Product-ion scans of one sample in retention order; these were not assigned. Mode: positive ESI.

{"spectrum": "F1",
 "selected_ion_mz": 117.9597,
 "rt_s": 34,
 "mz_array": [58.0650, 59.0728, 59.9301, 72.9370, 76.9328, 94.9434],
 "intensity_array": [100, 64, 4, 2, 9, 4]}

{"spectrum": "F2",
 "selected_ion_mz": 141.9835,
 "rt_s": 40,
 "mz_array": [55.9343, 55.9452, 56.9421, 58.9977, 59.9301, 59.9403, 59.9985, 68.9820, 71.9401, 72.9370, 77.0082, 78.0090, 82.0136, 83.0145, 86.9925, 90.9475, 100.0242, 101.0083, 101.0252, 105.0032, 113.9636, 118.0347, 119.0189, 119.0359],
 "intensity_array": [4, 7, 40, 16, 14, 4, 28, 10, 3, 100, 7, 13, 21, 40, 30, 36, 21, 22, 49, 24, 17, 2, 26, 6]}

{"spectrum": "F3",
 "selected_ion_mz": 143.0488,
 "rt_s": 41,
 "mz_array": [55.9347, 55.9456, 58.9981, 59.9305, 59.9989, 60.9956, 69.9834, 72.9375, 79.0063, 82.0142, 83.0152, 84.0118, 86.9931, 87.9940, 100.0250, 100.9573, 101.0259, 102.0225, 106.0048, 118.9681, 120.0210, 120.0331],
 "intensity_array": [6, 2, 3, 4, 5, 67, 2, 2, 29, 3, 5, 83, 2, 6, 3, 3, 5, 100, 5, 2, 7, 14]}

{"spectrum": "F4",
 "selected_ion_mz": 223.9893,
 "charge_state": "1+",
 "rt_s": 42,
 "mz_array": [68.9820, 86.9926, 98.9776, 116.9882, 126.9727, 134.9987, 144.9831, 153.0094, 154.9676, 162.9937, 172.9783, 190.9885, 200.9735, 218.9836],
 "intensity_array": [6, 4, 21, 65, 8, 93, 29, 15, 5, 97, 27, 100, 7, 26]}

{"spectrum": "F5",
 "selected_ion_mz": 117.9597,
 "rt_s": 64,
 "mz_array": [58.0650, 59.0728, 59.9301, 76.9329, 94.9434],
 "intensity_array": [100, 64, 2, 5, 2]}

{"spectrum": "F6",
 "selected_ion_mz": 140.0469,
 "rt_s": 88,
 "mz_array": [57.9350, 69.0338, 70.9421, 80.9454, 97.0289, 98.9561, 98.9847, 116.9669, 125.0241, 140.0478],
 "intensity_array": [38, 3, 6, 32, 100, 47, 6, 80, 64, 5]}

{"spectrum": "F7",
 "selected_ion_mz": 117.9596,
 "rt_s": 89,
 "mz_array": [58.0650, 59.0728, 59.9301, 76.9328, 94.9434],
 "intensity_array": [100, 62, 3, 6, 3]}

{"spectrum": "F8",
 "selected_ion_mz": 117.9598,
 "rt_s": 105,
 "mz_array": [58.0650, 59.0728, 59.9301, 76.9328, 94.9434],
 "intensity_array": [100, 62, 3, 6, 3]}

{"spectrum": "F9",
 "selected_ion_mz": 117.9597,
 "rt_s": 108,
 "mz_array": [58.0650, 59.0728, 59.9301, 76.9328, 94.9434],
 "intensity_array": [100, 64, 3, 7, 3]}

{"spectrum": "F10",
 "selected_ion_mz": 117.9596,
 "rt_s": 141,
 "mz_array": [58.0654, 59.0732, 59.9305, 76.9333, 94.9441],
 "intensity_array": [100, 62, 3, 6, 2]}

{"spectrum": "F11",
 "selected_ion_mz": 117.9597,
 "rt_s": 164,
 "mz_array": [58.0650, 59.0728, 59.9301, 76.9328, 94.9435],
 "intensity_array": [100, 65, 3, 6, 2]}

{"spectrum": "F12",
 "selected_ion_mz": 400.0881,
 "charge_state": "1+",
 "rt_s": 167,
 "mz_array": [103.0029, 164.0354, 165.0428, 173.0088, 182.0748, 191.0198, 192.0307, 202.0150, 204.0119, 204.0309, 219.0522, 220.0256, 230.0098, 238.0373, 238.1092, 276.0531, 281.7280],
 "intensity_array": [6, 75, 8, 6, 3, 11, 100, 5, 3, 18, 9, 7, 8, 4, 15, 15, 4]}

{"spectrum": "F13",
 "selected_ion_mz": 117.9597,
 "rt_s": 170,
 "mz_array": [58.0650, 59.0728, 59.9301, 76.9328],
 "intensity_array": [100, 62, 2, 5]}

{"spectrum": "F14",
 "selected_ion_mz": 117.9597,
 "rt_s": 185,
 "mz_array": [58.0651, 59.0729, 59.9302, 76.9329, 94.9436],
 "intensity_array": [100, 62, 2, 5, 2]}

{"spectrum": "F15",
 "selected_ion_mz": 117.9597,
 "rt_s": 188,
 "mz_array": [58.0654, 59.0732, 76.9333],
 "intensity_array": [100, 62, 4]}

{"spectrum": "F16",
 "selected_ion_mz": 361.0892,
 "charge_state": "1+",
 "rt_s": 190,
 "mz_array": [119.0498, 147.0450, 169.0274, 197.0437, 215.0545, 236.7579],
 "intensity_array": [8, 100, 15, 7, 24, 2]}

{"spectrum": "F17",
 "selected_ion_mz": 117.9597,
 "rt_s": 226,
 "mz_array": [58.0650, 59.0728, 76.9328],
 "intensity_array": [100, 64, 3]}

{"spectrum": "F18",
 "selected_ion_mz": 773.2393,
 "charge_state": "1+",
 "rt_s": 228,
 "mz_array": [87.0133, 102.9245, 124.8438, 147.0439, 195.1492, 203.8012, 261.7124, 431.1226, 449.1353, 611.1884, 633.4047],
 "intensity_array": [2, 3, 3, 19, 4, 5, 4, 7, 38, 100, 6]}

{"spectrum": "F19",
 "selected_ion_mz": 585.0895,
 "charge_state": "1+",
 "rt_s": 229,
 "mz_array": [119.0488, 147.0440, 148.0475, 199.9768, 200.9828, 218.9739, 228.9791, 260.9829, 263.9912, 264.9998, 271.0055, 278.9950, 287.0004, 297.0050, 305.0120, 329.0105, 333.0070, 338.9945, 357.0089, 375.0172, 393.0268, 411.0383],
 "intensity_array": [4, 100, 4, 3, 2, 3, 3, 4, 2, 4, 3, 3, 13, 3, 11, 3, 4, 2, 2, 7, 6, 7]}

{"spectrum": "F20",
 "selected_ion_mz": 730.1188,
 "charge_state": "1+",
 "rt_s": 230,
 "mz_array": [147.0463, 191.9896, 199.9780, 206.0030, 218.9773, 219.9855, 235.9822, 253.9916, 259.9804, 271.9814, 280.0077, 287.0053, 302.0288, 305.0149, 313.0729, 317.9881, 320.0381, 328.0070, 333.0307, 335.9973, 366.0453, 374.0153, 375.0227, 392.0261, 393.0326, 411.0425, 415.1105, 433.1212],
 "intensity_array": [100, 8, 5, 4, 6, 10, 6, 6, 6, 8, 17, 20, 5, 6, 5, 12, 5, 5, 5, 7, 9, 14, 5, 5, 14, 6, 10, 16]}

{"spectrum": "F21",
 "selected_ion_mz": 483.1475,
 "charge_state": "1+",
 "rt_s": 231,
 "mz_array": [133.0965, 147.0435, 148.0469, 159.8201, 219.1017, 220.1047, 343.0162, 457.8701, 483.1462],
 "intensity_array": [3, 16, 9, 3, 9, 20, 3, 3, 100]}

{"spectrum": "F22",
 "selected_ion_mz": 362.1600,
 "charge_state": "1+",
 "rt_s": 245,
 "mz_array": [68.0120, 68.0379, 87.1110, 131.0492, 132.0560, 160.0519, 191.0706, 192.0783],
 "intensity_array": [5, 5, 5, 9, 11, 8, 32, 100]}

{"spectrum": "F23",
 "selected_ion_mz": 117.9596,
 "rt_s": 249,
 "mz_array": [58.0650, 59.0728, 76.9328],
 "intensity_array": [100, 64, 3]}

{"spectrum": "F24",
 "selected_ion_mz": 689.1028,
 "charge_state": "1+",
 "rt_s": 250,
 "mz_array": [310.0470, 370.9843, 374.0074, 382.9848, 386.9792, 387.9870, 398.9793, 399.9877, 400.9952, 403.9820, 411.9874, 412.9952, 417.9987, 423.9876, 424.9948, 426.0026, 427.9821, 429.9973, 438.0021, 440.9895, 441.9977, 443.0056, 452.9899, 453.9974, 484.0095, 503.0252, 520.0280, 538.0389],
 "intensity_array": [14, 57, 19, 15, 28, 21, 57, 48, 50, 23, 45, 26, 34, 19, 59, 23, 27, 21, 20, 17, 100, 27, 25, 52, 12, 32, 15, 30]}

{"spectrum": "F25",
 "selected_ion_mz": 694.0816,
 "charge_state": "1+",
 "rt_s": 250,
 "mz_array": [323.0555, 370.9858, 386.9822, 387.9898, 398.9810, 399.9897, 400.9963, 403.9851, 404.9928, 411.9889, 412.9961, 414.9765, 417.9988, 423.0043, 423.9917, 424.9975, 426.0043, 427.9841, 429.9992, 438.0063, 440.9901, 441.9996, 443.0066, 452.9919, 453.9997, 502.0243, 503.0280, 538.0383],
 "intensity_array": [19, 67, 42, 31, 67, 47, 29, 23, 45, 52, 21, 26, 24, 19, 23, 54, 37, 68, 24, 35, 27, 100, 26, 22, 64, 22, 27, 24]}

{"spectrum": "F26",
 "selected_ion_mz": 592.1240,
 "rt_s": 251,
 "mz_array": [119.0496, 131.0500, 133.0291, 133.0660, 137.0604, 146.0744, 147.0447, 151.0757, 161.0608, 161.0972, 163.0762, 165.0559, 204.9976, 215.9728, 218.0038, 234.0004, 237.9945, 257.9997, 259.0067, 263.0009, 276.0104, 290.0247, 292.0080, 339.0338, 354.0573, 366.0564, 367.0248, 382.0508],
 "intensity_array": [7, 100, 44, 5, 9, 5, 6, 6, 25, 7, 19, 22, 5, 6, 9, 10, 9, 7, 6, 6, 14, 4, 5, 12, 6, 11, 5, 12]}

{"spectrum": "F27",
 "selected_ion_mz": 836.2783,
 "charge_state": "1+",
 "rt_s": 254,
 "mz_array": [93.0698, 97.0154, 97.0280, 103.0533, 121.0646, 132.1630, 149.0598, 177.0548, 181.0862, 191.0710, 193.0860, 209.0812, 210.0579, 254.0495, 256.0641],
 "intensity_array": [3, 2, 3, 2, 14, 3, 47, 8, 100, 6, 9, 81, 13, 11, 33]}

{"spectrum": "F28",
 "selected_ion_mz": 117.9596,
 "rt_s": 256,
 "mz_array": [58.0650, 59.0728, 76.9329],
 "intensity_array": [100, 65, 3]}

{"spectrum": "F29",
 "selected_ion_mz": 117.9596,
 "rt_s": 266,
 "mz_array": [58.0650, 59.0728],
 "intensity_array": [100, 64]}

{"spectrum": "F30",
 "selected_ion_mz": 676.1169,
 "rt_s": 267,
 "mz_array": [285.0747, 340.9963, 344.9900, 357.9978, 359.0055, 363.0002, 364.9945, 368.9936, 371.0069, 371.9781, 372.9859, 377.0150, 380.9917, 385.9992, 387.0010, 399.0036, 400.9788, 405.0113, 407.0074, 411.0002, 417.0103, 424.0066, 425.0170, 429.0116, 441.0105, 489.0329, 507.0428, 525.0528],
 "intensity_array": [6, 6, 11, 6, 42, 5, 6, 23, 7, 9, 5, 6, 5, 6, 100, 6, 10, 48, 5, 6, 6, 7, 4, 30, 10, 63, 27, 16]}

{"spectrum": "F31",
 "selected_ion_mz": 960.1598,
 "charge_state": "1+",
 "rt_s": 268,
 "mz_array": [181.0497, 354.9897, 358.0139, 370.9854, 382.9860, 383.9950, 385.0003, 395.9946, 407.9927, 409.0027, 411.9890, 414.0037, 422.0089, 426.0050, 427.0124, 438.0037, 478.0360, 486.0309, 487.0329, 504.0344, 520.0445, 522.0374, 535.0336, 546.0300, 549.0134, 551.0294, 564.0364, 684.0783],
 "intensity_array": [34, 23, 27, 30, 29, 27, 16, 47, 16, 38, 55, 24, 19, 100, 16, 66, 15, 20, 34, 20, 32, 35, 73, 21, 16, 29, 94, 45]}

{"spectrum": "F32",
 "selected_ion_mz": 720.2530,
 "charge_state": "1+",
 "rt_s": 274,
 "mz_array": [85.0295, 93.0340, 93.0706, 97.0297, 109.0292, 121.0665, 127.0410, 133.0667, 145.0519, 149.0620, 161.0623, 165.0570, 167.0730, 177.0577, 181.0889, 191.0733, 192.0799, 193.0889, 197.0838, 209.0597, 209.0843],
 "intensity_array": [25, 2, 3, 8, 3, 11, 7, 6, 5, 45, 21, 3, 8, 17, 97, 8, 3, 20, 14, 4, 100]}

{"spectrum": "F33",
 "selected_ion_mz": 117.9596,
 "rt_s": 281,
 "mz_array": [58.0650, 59.0728, 76.9328],
 "intensity_array": [100, 64, 3]}

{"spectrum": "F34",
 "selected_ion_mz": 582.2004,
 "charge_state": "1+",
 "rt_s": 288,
 "mz_array": [167.0699, 217.0866, 229.0860, 231.1022, 245.0978, 263.1055, 291.1020, 308.1039, 319.0965, 323.1275, 336.0998, 337.1075, 351.1230, 352.1294, 353.1019, 368.1249, 383.1489],
 "intensity_array": [5, 2, 14, 2, 2, 6, 11, 3, 7, 9, 4, 3, 10, 2, 5, 18, 100]}

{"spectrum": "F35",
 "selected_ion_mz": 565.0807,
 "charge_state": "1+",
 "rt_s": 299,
 "mz_array": [107.0491, 131.0492, 133.0648, 135.0441, 161.0598, 162.0651, 163.0390, 163.0753, 164.0423, 167.0701, 193.0864, 195.0652, 196.0682, 204.9951, 207.0655, 218.0023, 233.9975, 235.0054, 236.9654, 271.0605, 287.0556, 308.9884, 326.9976, 338.9993, 370.0450, 382.0439, 395.0582, 413.0634],
 "intensity_array": [23, 38, 5, 14, 31, 5, 100, 14, 12, 5, 4, 20, 3, 6, 4, 4, 4, 4, 3, 54, 46, 28, 5, 4, 3, 3, 9, 5]}

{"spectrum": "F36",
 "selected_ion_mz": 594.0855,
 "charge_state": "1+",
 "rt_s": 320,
 "mz_array": [105.0698, 107.0491, 133.0647, 135.0441, 149.0597, 161.0597, 163.0390, 176.0838, 177.0549, 177.0913, 191.0703, 193.0861, 195.0653, 203.0693, 235.9769, 249.9928, 282.0187, 308.9881, 338.9992, 395.9760, 399.0525, 409.0380, 411.0529, 424.0645, 425.0674, 426.0767, 427.0480, 442.0710],
 "intensity_array": [4, 28, 9, 17, 8, 44, 100, 5, 5, 12, 17, 12, 13, 4, 9, 6, 5, 11, 4, 4, 20, 4, 10, 4, 7, 5, 14, 17]}

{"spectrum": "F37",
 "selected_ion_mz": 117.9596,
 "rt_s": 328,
 "mz_array": [58.0650, 59.0728],
 "intensity_array": [100, 64]}

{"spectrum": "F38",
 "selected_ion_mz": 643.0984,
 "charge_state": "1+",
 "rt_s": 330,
 "mz_array": [324.9831, 325.9874, 341.9834, 342.9905, 343.9982, 352.0034, 359.9932, 361.0010, 366.9903, 367.9982, 379.9987, 383.9940, 385.0014, 394.0143, 394.9864, 395.9938, 397.0012, 398.0099, 407.9939, 409.0017, 410.0110, 421.0011, 422.0092, 423.9892, 426.0044, 438.0049, 441.9996, 456.0152],
 "intensity_array": [5, 9, 42, 49, 10, 6, 100, 12, 5, 5, 16, 49, 8, 9, 11, 31, 11, 12, 12, 7, 7, 5, 7, 10, 6, 5, 7, 8]}

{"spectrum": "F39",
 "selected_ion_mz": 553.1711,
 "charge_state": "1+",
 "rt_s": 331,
 "mz_array": [85.0281, 137.0598, 271.0602, 272.0385, 272.0636, 272.0979, 273.0660, 274.0685, 275.0712],
 "intensity_array": [3, 3, 47, 2, 69, 2, 100, 47, 32]}

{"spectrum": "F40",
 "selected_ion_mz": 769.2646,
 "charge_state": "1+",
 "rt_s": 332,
 "mz_array": [95.0099, 177.0527, 185.0418, 201.0365, 203.0522, 361.1041, 363.1101, 365.1195, 380.1217, 381.1174, 392.1222, 395.1099, 407.1481, 410.1336, 411.1413, 419.1315, 423.1402, 543.1819, 557.1642, 559.1928, 571.1779, 572.1848, 573.1891, 585.1903, 589.2043, 607.2140, 739.2515, 769.2657],
 "intensity_array": [3, 6, 20, 9, 24, 4, 4, 6, 9, 27, 12, 12, 4, 76, 27, 6, 3, 7, 5, 18, 8, 27, 4, 7, 5, 11, 5, 100]}

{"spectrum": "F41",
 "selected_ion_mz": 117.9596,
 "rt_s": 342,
 "mz_array": [58.0650, 59.0728, 76.9328],
 "intensity_array": [100, 64, 2]}

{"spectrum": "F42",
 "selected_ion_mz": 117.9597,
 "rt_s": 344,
 "mz_array": [58.0650, 59.0728, 76.9328],
 "intensity_array": [100, 63, 3]}

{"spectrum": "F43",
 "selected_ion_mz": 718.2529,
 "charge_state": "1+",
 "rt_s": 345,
 "mz_array": [93.0353, 103.0564, 106.0435, 121.0673, 125.0623, 131.0520, 137.0628, 149.0630, 151.0424, 153.0943, 163.0790, 167.0742, 175.0793, 177.0589, 181.0540, 181.0903, 191.0432, 191.0532, 191.0746, 203.0750, 209.0858, 223.0476, 233.0863, 263.0976, 325.1146, 329.1455, 355.1267, 387.1543],
 "intensity_array": [6, 3, 3, 9, 4, 11, 26, 21, 49, 11, 9, 10, 4, 23, 18, 18, 4, 9, 100, 4, 29, 14, 5, 3, 3, 5, 10, 6]}

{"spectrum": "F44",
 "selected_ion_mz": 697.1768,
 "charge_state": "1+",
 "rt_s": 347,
 "mz_array": [119.0490, 131.0488, 137.0595, 145.0282, 147.0439, 175.0393, 176.0466, 177.0549, 187.0404, 201.0548, 219.0657, 233.0448, 265.0708, 271.0611, 283.0612, 295.0611, 313.0712, 313.1130, 331.8337, 337.0696, 340.8045, 372.0976, 379.0841, 643.2692],
 "intensity_array": [3, 2, 3, 3, 9, 45, 6, 21, 2, 15, 96, 9, 36, 6, 7, 10, 100, 4, 2, 4, 2, 2, 3, 2]}

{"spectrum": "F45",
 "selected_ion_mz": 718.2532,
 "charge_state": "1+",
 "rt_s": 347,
 "mz_array": [106.0428, 137.0628, 149.0631, 149.1863, 151.0425, 153.0939, 161.0622, 167.0741, 177.0588, 181.0515, 181.0900, 191.0530, 191.0745, 192.0758, 193.0348, 193.0895, 197.8603, 209.0857, 434.0618, 531.7961],
 "intensity_array": [5, 26, 22, 4, 16, 11, 9, 100, 41, 7, 25, 9, 39, 8, 11, 5, 4, 48, 5, 6]}

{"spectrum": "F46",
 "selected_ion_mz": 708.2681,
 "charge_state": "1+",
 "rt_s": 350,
 "mz_array": [137.0621, 149.0618, 151.0772, 161.0615, 167.0730, 175.0773, 177.0575, 181.0886, 191.0733, 192.0796, 197.0838, 201.0948, 209.0845, 213.0948, 215.1085, 217.0901, 219.1038, 225.0942, 231.1045, 243.1059, 273.1161, 355.1234, 367.1593, 379.1603, 384.1649, 397.1715, 409.1714, 427.1829],
 "intensity_array": [11, 6, 4, 6, 50, 6, 9, 8, 13, 5, 10, 4, 9, 28, 6, 4, 7, 8, 6, 27, 13, 9, 7, 9, 17, 18, 16, 100]}

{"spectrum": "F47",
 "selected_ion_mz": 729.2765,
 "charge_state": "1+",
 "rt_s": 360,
 "mz_array": [103.0553, 113.0606, 131.0511, 137.0618, 147.0457, 149.0618, 151.0412, 151.0779, 163.0779, 167.0725, 175.0417, 175.0779, 177.0565, 181.0520, 187.0788, 191.0732, 205.0533, 205.0875, 206.0573, 207.0676, 249.0802, 250.0832, 251.0859, 271.0637, 313.0764, 314.0810, 315.0819, 415.1079],
 "intensity_array": [8, 4, 44, 56, 2, 2, 18, 9, 100, 3, 2, 5, 4, 4, 2, 20, 13, 3, 7, 9, 9, 6, 3, 3, 16, 7, 5, 2]}

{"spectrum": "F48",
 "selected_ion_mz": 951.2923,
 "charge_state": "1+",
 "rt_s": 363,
 "mz_array": [119.0491, 133.0284, 137.0596, 147.0440, 149.0597, 150.0675, 161.0597, 165.0547, 175.0391, 177.0548, 201.0544, 233.0602, 261.0544, 271.0602, 283.0604, 293.0812, 295.0607, 305.0813, 313.0707, 325.1067, 337.0687, 337.1074, 379.0811, 487.1017],
 "intensity_array": [2, 15, 3, 4, 8, 3, 3, 8, 20, 18, 16, 2, 3, 6, 4, 5, 5, 2, 100, 33, 4, 5, 3, 2]}

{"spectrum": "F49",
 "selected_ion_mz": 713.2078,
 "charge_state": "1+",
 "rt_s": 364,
 "mz_array": [87.8813, 131.0497, 131.1383, 137.0617, 147.0461, 167.0720, 175.0413, 207.0684, 238.7838, 249.0797, 265.9004, 313.0761, 367.1373, 558.1682, 627.2118, 635.6827],
 "intensity_array": [5, 5, 5, 54, 5, 8, 24, 100, 6, 25, 5, 73, 6, 5, 5, 6]}

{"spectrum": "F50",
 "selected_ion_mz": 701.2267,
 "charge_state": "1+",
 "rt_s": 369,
 "mz_array": [107.0507, 133.0303, 133.0670, 137.0617, 149.0618, 153.0570, 161.0621, 165.0572, 167.0730, 175.0784, 177.0577, 181.0887, 187.0784, 191.0732, 192.0812, 197.0838, 199.0785, 249.0954, 251.1107, 261.0954, 277.0917, 281.1223, 289.0914, 307.1020, 309.1177, 321.1176, 339.1286, 341.1441],
 "intensity_array": [7, 5, 5, 4, 5, 19, 13, 12, 100, 21, 16, 7, 30, 21, 8, 26, 10, 5, 6, 6, 5, 13, 8, 15, 17, 15, 9, 11]}

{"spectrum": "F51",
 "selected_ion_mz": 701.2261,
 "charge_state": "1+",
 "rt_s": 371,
 "mz_array": [137.0615, 153.0576, 161.0630, 165.0576, 167.0740, 175.0794, 177.0587, 187.0794, 191.0742, 192.0818, 197.0850, 199.0782, 201.0585, 213.0588, 261.0949, 271.0671, 272.0696, 281.1236, 289.0910, 303.0716, 307.1045, 309.1197, 321.1182, 335.0988, 339.1279, 341.1447, 355.1245, 367.1249],
 "intensity_array": [7, 18, 12, 12, 100, 22, 35, 21, 17, 9, 23, 8, 13, 10, 8, 12, 11, 12, 9, 9, 14, 16, 13, 24, 12, 9, 7, 12]}

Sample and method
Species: Piper
Mass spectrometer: Orbitrap ID-X
Preparation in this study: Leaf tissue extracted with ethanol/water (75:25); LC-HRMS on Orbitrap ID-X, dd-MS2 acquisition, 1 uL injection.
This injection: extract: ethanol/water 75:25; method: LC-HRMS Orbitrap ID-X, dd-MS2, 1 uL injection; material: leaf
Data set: Piper Plants LC-HRMS Screening
